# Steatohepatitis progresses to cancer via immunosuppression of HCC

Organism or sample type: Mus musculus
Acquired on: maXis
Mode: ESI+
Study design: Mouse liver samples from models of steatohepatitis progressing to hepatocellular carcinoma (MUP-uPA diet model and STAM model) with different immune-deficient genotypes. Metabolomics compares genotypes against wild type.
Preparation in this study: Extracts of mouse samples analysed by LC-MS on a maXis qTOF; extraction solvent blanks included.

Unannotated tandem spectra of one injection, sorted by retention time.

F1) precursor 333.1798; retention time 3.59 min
msms = [(84.078, 6), (111.986, 7), (148.071, 6), (173.135, 8), (229.077, 5), (236.126, 27), (253.073, 6), (274.145, 7), (285.186, 6), (315.198, 7), (327.686, 7), (331.187, 12), (331.256, 7), (333.181, 100)]

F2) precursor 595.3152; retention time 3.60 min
msms = [(120.079, 82), (146.116, 95), (147.120, 25), (213.128, 34), (269.210, 26), (293.189, 47), (320.167, 23), (385.213, 77), (386.229, 33), (522.764, 78), (523.270, 24), (572.293, 29), (593.287, 25), (595.315, 100)]

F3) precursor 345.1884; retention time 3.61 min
msms = [(86.094, 20), (105.048, 9), (107.083, 9), (191.192, 11), (224.045, 11), (259.057, 9), (263.175, 9), (273.165, 55), (275.133, 10), (278.103, 9), (299.159, 13), (320.084, 10), (336.184, 9), (345.186, 100)]

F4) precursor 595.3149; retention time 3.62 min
msms = [(120.080, 99), (136.080, 19), (146.116, 73), (183.151, 30), (213.123, 32), (293.184, 100), (385.224, 46), (449.238, 28), (522.772, 54), (523.267, 45), (590.624, 20), (592.308, 46), (593.311, 35), (595.312, 75)]

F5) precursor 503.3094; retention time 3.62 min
msms = [(120.080, 81), (205.123, 19), (217.095, 21), (229.154, 43), (235.103, 32), (316.169, 33), (334.183, 20), (386.256, 29), (410.207, 21), (446.266, 39), (447.262, 28), (481.144, 19), (501.308, 20), (503.310, 100)]

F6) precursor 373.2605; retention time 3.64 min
msms = [(86.094, 11), (144.080, 46), (147.069, 6), (161.109, 11), (213.163, 9), (215.126, 7), (229.159, 6), (274.191, 24), (337.194, 6), (355.177, 7), (365.826, 6), (371.204, 32), (371.236, 13), (373.263, 100)]

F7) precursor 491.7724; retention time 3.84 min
msms = [(86.094, 43), (132.100, 60), (157.133, 31), (185.130, 52), (243.136, 22), (334.163, 34), (334.670, 25), (371.177, 24), (399.716, 100), (400.215, 20), (400.718, 20), (428.247, 31), (489.316, 22), (490.237, 20)]

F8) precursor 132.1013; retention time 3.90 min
msms = [(86.094, 100), (132.102, 70)]

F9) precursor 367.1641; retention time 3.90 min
msms = [(81.069, 6), (133.099, 11), (209.124, 8), (270.068, 7), (270.112, 51), (301.700, 7), (324.659, 7), (329.213, 8), (331.115, 7), (331.145, 7), (349.201, 7), (365.150, 27), (365.182, 12), (367.165, 100)]

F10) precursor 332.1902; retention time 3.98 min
msms = [(121.064, 38), (149.097, 14), (173.131, 35), (191.146, 15), (201.132, 14), (209.156, 14), (219.134, 48), (237.153, 20), (247.182, 14), (255.158, 35), (287.128, 14), (315.160, 52), (316.162, 38), (332.195, 100)]

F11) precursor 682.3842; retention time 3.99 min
msms = [(120.081, 20), (129.101, 23), (143.082, 26), (173.128, 23), (188.103, 23), (198.089, 18), (213.121, 18), (216.104, 26), (217.080, 30), (329.185, 16), (416.218, 18), (511.302, 16), (600.338, 19), (682.383, 100)]

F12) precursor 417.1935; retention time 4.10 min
msms = [(120.079, 13), (134.113, 10), (171.115, 15), (232.285, 14), (257.203, 11), (260.171, 11), (303.206, 11), (317.203, 36), (319.228, 100), (320.229, 11), (335.219, 21), (353.237, 13), (399.180, 38), (417.192, 61)]

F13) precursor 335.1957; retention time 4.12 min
msms = [(119.084, 8), (127.075, 9), (138.051, 8), (164.118, 7), (181.092, 9), (238.142, 18), (239.141, 9), (269.191, 8), (297.149, 7), (297.183, 8), (317.216, 10), (318.068, 8), (325.154, 7), (335.196, 100)]

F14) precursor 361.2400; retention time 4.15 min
msms = [(129.099, 28), (222.146, 78), (268.191, 43), (269.191, 49), (275.193, 45), (277.211, 32), (298.183, 31), (299.166, 37), (309.210, 35), (325.210, 42), (341.247, 33), (342.243, 46), (359.240, 30), (361.245, 100)]

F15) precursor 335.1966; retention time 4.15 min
msms = [(102.071, 8), (117.071, 13), (135.086, 7), (138.056, 10), (161.133, 14), (221.084, 8), (222.114, 10), (238.142, 11), (245.153, 8), (261.224, 8), (317.176, 10), (317.215, 8), (333.112, 9), (335.195, 100)]

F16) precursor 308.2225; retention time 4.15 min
msms = [(107.098, 6), (169.095, 4), (175.144, 4), (178.126, 4), (179.131, 6), (181.106, 6), (270.188, 5), (275.197, 4), (290.212, 37), (291.118, 4), (291.183, 6), (293.209, 6), (294.143, 4), (308.223, 100)]

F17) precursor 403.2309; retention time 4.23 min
msms = [(165.067, 5), (169.102, 7), (215.149, 5), (215.178, 5), (248.105, 6), (271.214, 6), (313.175, 5), (317.224, 9), (329.814, 6), (331.209, 21), (332.219, 6), (353.247, 7), (371.255, 8), (403.232, 100)]

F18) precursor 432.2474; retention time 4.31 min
msms = [(116.068, 4), (195.125, 5), (236.127, 13), (250.166, 4), (289.193, 9), (333.207, 7), (335.194, 13), (353.245, 4), (398.244, 4), (414.253, 4), (423.211, 4), (430.237, 4), (430.268, 7), (432.250, 100)]

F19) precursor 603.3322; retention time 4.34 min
msms = [(120.079, 17), (139.085, 17), (144.081, 24), (183.149, 21), (205.098, 24), (211.142, 17), (245.129, 15), (330.153, 17), (333.148, 15), (374.115, 15), (376.249, 16), (513.268, 16), (601.094, 15), (603.338, 100)]

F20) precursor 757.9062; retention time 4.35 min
msms = [(86.094, 70), (169.096, 33), (233.155, 65), (351.210, 34), (432.246, 59), (640.327, 40), (650.306, 64), (689.370, 42), (689.867, 68), (690.369, 48), (698.875, 36), (748.896, 45), (752.417, 40), (757.902, 100)]

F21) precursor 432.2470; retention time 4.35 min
msms = [(137.100, 5), (159.113, 5), (180.132, 5), (236.127, 16), (289.188, 7), (335.190, 27), (336.195, 7), (351.067, 5), (351.211, 6), (371.265, 5), (384.667, 4), (430.189, 4), (430.258, 4), (432.250, 100)]

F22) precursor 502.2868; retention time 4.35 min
msms = [(104.055, 20), (123.080, 16), (133.086, 12), (161.106, 19), (183.150, 11), (201.106, 11), (229.102, 15), (274.192, 17), (275.166, 13), (281.116, 10), (371.245, 18), (402.171, 11), (500.309, 16), (502.288, 100)]

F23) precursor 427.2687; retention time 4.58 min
msms = [(145.097, 7), (159.118, 7), (183.114, 7), (197.131, 7), (227.178, 7), (353.248, 16), (354.255, 9), (371.262, 22), (372.264, 10), (373.271, 6), (389.275, 19), (390.261, 13), (425.204, 9), (427.269, 100)]

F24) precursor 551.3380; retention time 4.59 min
msms = [(131.086, 40), (147.111, 45), (159.077, 58), (195.087, 29), (329.740, 30), (343.160, 28), (431.276, 28), (498.266, 37), (500.220, 30), (532.309, 28), (536.237, 30), (538.278, 30), (548.364, 29), (551.340, 100)]

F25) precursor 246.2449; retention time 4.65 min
msms = [(124.088, 6), (129.070, 6), (143.038, 9), (145.103, 6), (194.112, 7), (201.163, 6), (203.096, 6), (204.012, 8), (219.173, 6), (221.984, 6), (224.107, 6), (228.230, 9), (234.108, 11), (246.244, 100)]

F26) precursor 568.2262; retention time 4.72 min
msms = [(373.272, 8), (393.211, 25), (394.217, 8), (411.225, 58), (412.225, 12), (429.233, 25), (430.237, 8), (447.247, 34), (509.185, 12), (527.203, 72), (528.205, 13), (545.210, 100), (546.212, 27), (547.213, 13)]

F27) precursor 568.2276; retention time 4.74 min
msms = [(373.272, 7), (393.211, 27), (411.219, 61), (412.220, 14), (429.235, 33), (430.237, 15), (447.243, 22), (465.250, 11), (509.188, 10), (527.200, 62), (528.204, 13), (545.208, 100), (546.216, 17), (547.215, 9)]

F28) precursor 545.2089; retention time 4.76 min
msms = [(355.261, 28), (373.272, 15), (394.214, 11), (411.222, 20), (412.229, 14), (429.230, 21), (447.192, 11), (447.243, 11), (451.318, 15), (488.214, 11), (527.205, 53), (528.200, 21), (543.165, 23), (545.209, 100)]

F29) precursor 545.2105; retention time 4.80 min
msms = [(356.265, 21), (373.277, 35), (393.210, 44), (409.185, 34), (411.223, 48), (428.192, 21), (429.230, 31), (429.302, 86), (447.246, 40), (490.239, 20), (527.204, 44), (528.204, 41), (543.176, 25), (545.214, 100)]

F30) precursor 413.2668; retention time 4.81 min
msms = [(120.081, 6), (123.082, 7), (125.053, 8), (129.068, 6), (135.113, 8), (159.113, 7), (211.148, 10), (301.215, 8), (352.191, 9), (372.258, 7), (411.032, 7), (411.213, 17), (411.281, 17), (413.267, 100)]

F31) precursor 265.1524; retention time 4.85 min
msms = [(203.062, 15), (206.117, 19), (210.041, 25), (223.989, 19), (224.124, 74), (225.131, 15), (227.231, 17), (233.134, 100), (235.114, 18), (237.084, 21), (242.141, 64), (245.144, 25), (251.132, 28), (260.153, 15)]

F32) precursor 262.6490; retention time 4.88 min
msms = [(83.084, 17), (123.037, 20), (144.095, 17), (161.130, 19), (170.077, 17), (174.097, 17), (179.088, 18), (209.148, 24), (215.121, 19), (224.129, 86), (233.129, 100), (251.137, 17), (255.063, 19), (261.136, 39)]

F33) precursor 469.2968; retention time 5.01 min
msms = [(355.265, 100), (401.253, 39), (410.261, 67), (410.762, 42), (411.221, 51), (419.263, 70), (419.767, 41), (428.268, 43), (429.234, 41), (447.243, 73), (448.245, 44), (457.787, 73), (458.290, 45), (465.251, 79)]

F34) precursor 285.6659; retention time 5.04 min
msms = [(119.087, 14), (197.104, 11), (206.116, 35), (215.120, 29), (224.125, 100), (233.130, 44), (242.136, 53), (251.141, 68), (254.142, 27), (260.148, 63), (263.153, 24), (272.157, 73), (274.155, 16), (283.166, 15)]

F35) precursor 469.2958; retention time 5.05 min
msms = [(355.263, 70), (410.261, 76), (410.760, 27), (411.221, 28), (419.266, 57), (419.766, 44), (428.270, 31), (429.232, 56), (446.278, 38), (447.243, 100), (457.789, 76), (458.290, 29), (465.255, 71), (466.258, 23)]

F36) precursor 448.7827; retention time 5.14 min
msms = [(185.134, 47), (335.241, 47), (353.247, 79), (355.266, 68), (356.263, 58), (373.269, 56), (374.281, 43), (409.259, 52), (418.260, 66), (427.259, 54), (428.264, 44), (437.784, 65), (445.221, 62), (447.245, 100)]

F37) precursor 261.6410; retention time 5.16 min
msms = [(138.049, 10), (171.047, 12), (200.110, 19), (214.118, 15), (223.118, 54), (223.187, 12), (225.041, 10), (232.122, 82), (235.139, 10), (240.116, 12), (241.126, 100), (249.993, 14), (250.131, 36), (251.116, 15)]

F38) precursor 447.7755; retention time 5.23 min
msms = [(135.113, 45), (147.115, 50), (355.269, 75), (419.258, 59), (427.217, 46), (427.762, 43), (428.276, 38), (429.234, 100), (436.275, 62), (436.771, 55), (437.274, 65), (437.786, 72), (445.224, 46), (446.227, 49)]

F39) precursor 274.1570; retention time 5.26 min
msms = [(113.963, 35), (169.074, 34), (215.121, 36), (224.128, 52), (227.133, 59), (232.119, 43), (233.130, 100), (242.137, 46), (255.159, 75), (256.166, 33), (260.148, 97), (261.119, 51), (263.151, 77), (272.158, 69)]

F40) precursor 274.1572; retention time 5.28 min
msms = [(91.051, 28), (195.138, 100), (206.120, 27), (215.072, 27), (221.094, 27), (224.126, 41), (227.127, 29), (232.114, 26), (233.133, 68), (254.141, 37), (255.159, 26), (260.143, 35), (263.154, 43), (272.151, 34)]

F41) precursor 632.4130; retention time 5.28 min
msms = [(355.262, 15), (373.277, 6), (411.223, 7), (429.235, 11), (437.276, 4), (446.275, 3), (446.782, 3), (447.240, 23), (448.240, 10), (465.252, 10), (483.257, 4), (605.401, 4), (614.896, 3), (632.416, 100)]

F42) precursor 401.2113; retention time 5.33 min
msms = [(145.061, 21), (179.047, 10), (222.186, 64), (223.172, 10), (239.144, 13), (263.149, 12), (280.175, 33), (308.168, 100), (309.176, 12), (315.174, 9), (366.174, 13), (383.202, 32), (384.202, 9), (401.213, 80)]

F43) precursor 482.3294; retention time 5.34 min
msms = [(227.183, 31), (324.174, 33), (335.187, 60), (337.244, 52), (353.203, 46), (371.217, 33), (428.300, 100), (429.291, 29), (446.301, 64), (464.277, 48), (464.338, 46), (479.302, 55), (480.269, 30), (482.332, 62)]

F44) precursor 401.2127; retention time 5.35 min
msms = [(145.062, 21), (179.049, 17), (222.186, 45), (223.169, 10), (239.145, 11), (240.198, 11), (262.182, 13), (280.174, 35), (298.189, 9), (308.168, 100), (309.174, 12), (383.202, 46), (384.200, 11), (401.213, 88)]

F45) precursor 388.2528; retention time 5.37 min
msms = [(173.135, 31), (225.162, 23), (275.201, 38), (305.247, 18), (307.243, 20), (333.211, 18), (337.254, 22), (353.249, 45), (355.260, 84), (371.259, 89), (372.239, 27), (372.262, 20), (373.272, 100), (388.256, 90)]

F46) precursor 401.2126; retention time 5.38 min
msms = [(125.044, 7), (145.064, 14), (155.144, 10), (179.051, 25), (222.184, 56), (239.146, 25), (280.174, 46), (281.174, 8), (308.170, 87), (309.171, 14), (383.204, 44), (384.210, 14), (385.197, 12), (401.212, 100)]

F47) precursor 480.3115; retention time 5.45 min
msms = [(239.181, 15), (243.136, 12), (317.179, 17), (335.191, 100), (335.239, 24), (336.192, 30), (353.199, 89), (371.215, 33), (414.304, 14), (426.281, 14), (444.292, 12), (462.301, 37), (463.305, 22), (480.308, 64)]

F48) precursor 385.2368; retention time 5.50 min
msms = [(131.091, 15), (132.007, 13), (151.131, 18), (223.163, 18), (234.156, 13), (301.219, 40), (303.868, 14), (309.192, 15), (313.202, 23), (319.223, 32), (367.229, 18), (369.236, 24), (383.229, 18), (385.239, 100)]

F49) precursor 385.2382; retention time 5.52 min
msms = [(107.084, 20), (113.061, 20), (119.082, 21), (157.103, 24), (200.159, 16), (273.153, 18), (294.159, 18), (301.215, 100), (353.246, 32), (356.240, 26), (371.264, 42), (383.216, 18), (383.250, 19), (385.241, 72)]

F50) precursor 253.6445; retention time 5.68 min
msms = [(133.089, 18), (134.995, 14), (159.071, 18), (171.114, 14), (196.066, 16), (196.102, 20), (197.118, 16), (205.091, 14), (216.098, 17), (224.125, 61), (232.117, 25), (233.131, 71), (242.136, 100), (245.038, 15)]

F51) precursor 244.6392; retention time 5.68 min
msms = [(81.069, 11), (107.082, 8), (117.071, 6), (167.073, 7), (170.079, 6), (174.136, 5), (183.084, 16), (201.165, 5), (206.113, 12), (215.121, 10), (224.125, 57), (233.130, 100), (242.135, 64), (243.133, 11)]

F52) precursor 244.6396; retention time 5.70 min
msms = [(107.087, 12), (145.104, 7), (155.068, 10), (157.100, 6), (170.076, 12), (176.079, 8), (196.100, 11), (197.109, 9), (205.100, 6), (206.114, 11), (215.119, 14), (224.127, 100), (233.132, 85), (242.136, 86)]

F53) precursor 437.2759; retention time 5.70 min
msms = [(144.102, 11), (167.110, 13), (335.177, 12), (353.193, 18), (355.267, 100), (356.273, 25), (391.227, 11), (400.734, 14), (401.307, 12), (409.185, 16), (411.216, 15), (427.195, 22), (429.236, 15), (435.225, 19)]

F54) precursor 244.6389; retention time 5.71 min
msms = [(81.068, 5), (168.080, 4), (170.078, 6), (176.079, 4), (183.035, 5), (191.105, 5), (193.037, 5), (215.121, 13), (224.124, 32), (233.129, 79), (233.218, 4), (241.996, 6), (242.138, 100), (243.137, 14)]

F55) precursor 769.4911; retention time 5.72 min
msms = [(147.121, 6), (245.155, 5), (279.234, 23), (280.230, 6), (319.249, 6), (355.263, 100), (356.268, 11), (357.270, 8), (362.331, 6), (373.274, 56), (374.275, 20), (375.287, 9), (391.291, 9), (759.386, 6)]

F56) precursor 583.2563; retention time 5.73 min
msms = [(225.106, 3), (270.130, 3), (297.122, 43), (298.128, 13), (299.134, 4), (335.195, 7), (355.202, 3), (427.190, 4), (437.198, 3), (491.202, 6), (495.190, 4), (518.350, 4), (580.403, 4), (583.257, 100)]

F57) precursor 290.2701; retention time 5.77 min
msms = [(141.050, 11), (147.046, 11), (177.047, 9), (177.958, 13), (189.113, 10), (203.023, 10), (242.247, 39), (249.125, 16), (261.141, 12), (272.162, 16), (272.258, 21), (279.156, 9), (288.172, 14), (290.270, 100)]

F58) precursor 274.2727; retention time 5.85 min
msms = [(102.089, 9), (116.985, 9), (122.029, 12), (163.109, 7), (171.121, 8), (187.098, 10), (204.079, 9), (220.140, 9), (229.192, 8), (236.120, 8), (253.137, 8), (255.234, 8), (256.117, 11), (274.276, 100)]

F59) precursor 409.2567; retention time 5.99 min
msms = [(144.103, 9), (147.116, 15), (161.134, 10), (189.159, 11), (199.149, 16), (353.252, 12), (355.257, 10), (355.295, 13), (357.226, 10), (357.279, 10), (373.279, 19), (389.287, 11), (391.288, 15), (409.258, 100)]

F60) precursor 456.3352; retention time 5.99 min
msms = [(119.084, 9), (135.110, 11), (149.135, 14), (167.105, 10), (173.061, 10), (201.148, 16), (275.208, 10), (321.240, 11), (346.750, 9), (361.255, 14), (421.257, 10), (447.236, 10), (454.256, 10), (456.335, 100)]

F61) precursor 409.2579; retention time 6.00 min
msms = [(126.091, 9), (145.062, 7), (159.112, 7), (187.073, 8), (291.231, 7), (336.243, 10), (355.261, 18), (371.259, 12), (373.274, 15), (377.260, 8), (389.271, 11), (390.272, 13), (391.281, 8), (409.254, 100)]

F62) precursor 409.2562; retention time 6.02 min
msms = [(221.019, 5), (317.207, 5), (353.250, 9), (358.284, 5), (359.276, 5), (372.259, 8), (373.274, 18), (390.277, 5), (391.280, 8), (392.287, 6), (407.149, 4), (407.204, 13), (407.290, 5), (409.256, 100)]

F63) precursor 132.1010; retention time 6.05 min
msms = [(86.094, 100), (87.099, 6), (110.023, 4), (132.100, 99)]

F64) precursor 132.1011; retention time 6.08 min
msms = [(86.094, 86), (113.963, 5), (132.101, 100)]

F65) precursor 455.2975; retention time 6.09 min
msms = [(129.094, 8), (147.121, 9), (149.131, 10), (155.106, 9), (173.118, 8), (183.107, 7), (271.166, 7), (275.204, 8), (301.075, 8), (349.228, 9), (441.345, 9), (453.184, 14), (453.263, 11), (455.297, 100)]

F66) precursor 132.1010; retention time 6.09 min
msms = [(86.095, 100), (107.025, 8), (120.019, 5), (132.101, 74)]

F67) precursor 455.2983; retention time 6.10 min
msms = [(181.155, 8), (215.180, 8), (241.180, 7), (339.236, 7), (343.271, 7), (351.234, 7), (369.250, 11), (414.799, 7), (446.308, 10), (450.932, 8), (453.182, 19), (453.206, 24), (453.247, 10), (455.297, 100)]

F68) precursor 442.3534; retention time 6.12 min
msms = [(86.095, 8), (100.076, 10), (115.071, 8), (144.102, 15), (181.164, 8), (186.968, 8), (213.132, 8), (278.089, 9), (330.241, 9), (387.295, 8), (396.287, 8), (440.201, 10), (440.251, 8), (442.356, 100)]

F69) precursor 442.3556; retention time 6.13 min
msms = [(85.027, 16), (141.095, 8), (203.144, 12), (264.845, 8), (277.184, 8), (357.239, 10), (359.183, 8), (369.244, 11), (369.287, 9), (405.307, 8), (413.255, 10), (440.287, 9), (440.346, 11), (442.355, 100)]

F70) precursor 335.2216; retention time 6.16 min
msms = [(136.051, 9), (145.061, 9), (177.162, 12), (215.103, 9), (273.183, 13), (287.186, 10), (289.162, 11), (299.204, 10), (301.235, 11), (316.284, 19), (318.712, 14), (319.227, 20), (333.204, 24), (335.223, 100)]

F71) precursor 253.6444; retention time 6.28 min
msms = [(81.072, 38), (86.070, 53), (93.065, 33), (173.134, 39), (175.088, 34), (196.100, 32), (197.108, 40), (217.135, 33), (233.074, 38), (233.124, 48), (236.124, 40), (236.193, 32), (237.182, 56), (245.140, 100)]

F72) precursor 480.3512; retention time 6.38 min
msms = [(109.100, 10), (144.063, 11), (162.026, 13), (206.104, 29), (207.106, 8), (324.281, 9), (386.223, 9), (444.334, 22), (461.249, 8), (462.344, 51), (463.256, 9), (463.342, 18), (478.302, 8), (480.355, 100)]

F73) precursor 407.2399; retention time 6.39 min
msms = [(81.069, 18), (146.106, 18), (147.114, 24), (231.125, 21), (335.239, 18), (337.199, 17), (353.249, 18), (355.259, 32), (359.187, 39), (360.191, 26), (371.260, 22), (391.285, 29), (405.257, 27), (407.242, 100)]

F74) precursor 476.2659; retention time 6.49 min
msms = [(99.081, 6), (119.085, 100), (121.097, 8), (129.054, 8), (135.078, 22), (147.063, 8), (279.227, 6), (281.140, 27), (415.211, 100), (416.215, 18), (443.317, 8), (456.342, 6), (473.283, 7), (476.262, 22)]

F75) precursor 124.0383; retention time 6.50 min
msms = [(80.049, 6), (96.045, 5), (124.037, 100)]

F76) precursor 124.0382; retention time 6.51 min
msms = [(80.049, 3), (109.945, 3), (112.026, 5), (124.039, 100)]

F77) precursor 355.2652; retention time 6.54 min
msms = [(81.069, 17), (97.065, 17), (107.095, 17), (120.081, 17), (136.126, 22), (147.118, 17), (150.025, 16), (152.083, 21), (195.141, 20), (271.163, 19), (305.697, 19), (336.215, 17), (337.236, 22), (355.262, 100)]

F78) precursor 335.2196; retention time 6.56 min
msms = [(81.069, 16), (119.077, 14), (138.138, 15), (159.110, 16), (186.089, 16), (249.123, 18), (280.970, 16), (291.174, 15), (314.187, 18), (318.150, 27), (333.222, 16), (333.256, 16), (333.294, 19), (335.218, 100)]

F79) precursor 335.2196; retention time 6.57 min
msms = [(109.102, 7), (131.087, 7), (155.108, 8), (222.057, 7), (239.163, 7), (273.186, 7), (282.198, 7), (289.156, 11), (298.242, 7), (304.107, 7), (311.145, 7), (316.174, 7), (317.147, 7), (335.217, 100)]

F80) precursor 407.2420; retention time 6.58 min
msms = [(135.115, 6), (174.073, 7), (217.123, 8), (225.158, 6), (235.131, 7), (293.194, 7), (335.233, 6), (353.226, 6), (355.247, 6), (379.261, 6), (382.115, 7), (389.269, 7), (405.259, 27), (407.243, 100)]

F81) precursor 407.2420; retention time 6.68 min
msms = [(81.067, 7), (247.276, 6), (278.208, 6), (307.264, 6), (339.214, 10), (339.266, 7), (356.266, 6), (357.280, 26), (361.204, 10), (363.122, 7), (391.283, 15), (395.225, 6), (405.265, 23), (407.241, 100)]

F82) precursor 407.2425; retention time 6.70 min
msms = [(121.105, 5), (131.087, 7), (196.081, 6), (221.156, 6), (232.170, 6), (261.190, 5), (357.279, 100), (358.280, 21), (361.213, 10), (375.293, 21), (405.232, 8), (405.262, 13), (405.301, 5), (407.240, 54)]

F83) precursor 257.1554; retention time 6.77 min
msms = [(81.067, 10), (150.062, 10), (162.079, 11), (170.079, 17), (178.095, 24), (184.097, 12), (216.126, 13), (225.133, 73), (233.131, 17), (234.140, 100), (237.143, 25), (243.142, 41), (246.151, 71), (255.152, 18)]

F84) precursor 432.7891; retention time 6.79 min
msms = [(119.087, 9), (357.280, 100), (358.281, 24), (395.226, 21), (403.268, 27), (412.277, 95), (412.777, 39), (413.236, 52), (414.243, 27), (421.283, 70), (421.780, 35), (422.286, 12), (431.247, 60), (432.785, 9)]

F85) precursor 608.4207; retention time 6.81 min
msms = [(357.280, 100), (358.281, 30), (395.226, 22), (413.238, 38), (414.239, 15), (431.249, 54), (432.251, 11), (447.243, 17), (449.260, 44), (450.257, 12), (467.265, 30), (599.408, 12), (599.914, 11), (608.420, 85)]

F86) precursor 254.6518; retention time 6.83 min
msms = [(81.069, 35), (83.083, 31), (137.054, 21), (178.104, 17), (184.097, 17), (200.063, 17), (203.066, 17), (207.121, 21), (216.125, 54), (224.118, 20), (225.133, 100), (233.126, 29), (234.139, 63), (246.149, 57)]

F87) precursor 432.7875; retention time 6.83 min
msms = [(119.084, 60), (275.200, 23), (357.279, 100), (358.285, 31), (396.234, 19), (403.271, 41), (411.271, 13), (412.277, 66), (412.773, 32), (413.236, 62), (413.272, 18), (415.219, 16), (421.280, 98), (431.248, 66)]

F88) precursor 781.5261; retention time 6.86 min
msms = [(95.083, 4), (123.116, 4), (137.132, 6), (261.223, 10), (307.265, 100), (308.267, 28), (357.280, 39), (358.289, 5), (375.285, 6)]

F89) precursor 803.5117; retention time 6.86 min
msms = [(307.265, 11), (308.266, 15), (329.245, 100), (330.249, 19), (347.258, 50), (348.255, 14), (349.266, 5), (408.311, 7), (410.264, 9), (411.220, 31), (412.219, 7), (413.267, 11), (415.280, 11), (437.190, 7)]

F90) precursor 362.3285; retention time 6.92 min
msms = [(83.083, 5), (121.101, 5), (199.099, 4), (221.224, 4), (233.133, 4), (240.274, 5), (242.254, 5), (265.151, 6), (280.298, 5), (326.303, 10), (327.252, 12), (344.319, 23), (351.182, 4), (362.328, 100)]

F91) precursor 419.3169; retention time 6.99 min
msms = [(101.059, 20), (119.086, 47), (133.100, 27), (159.114, 27), (163.114, 18), (188.149, 19), (199.150, 22), (221.160, 26), (227.141, 18), (259.209, 19), (383.298, 47), (401.311, 97), (417.339, 30), (419.318, 100)]
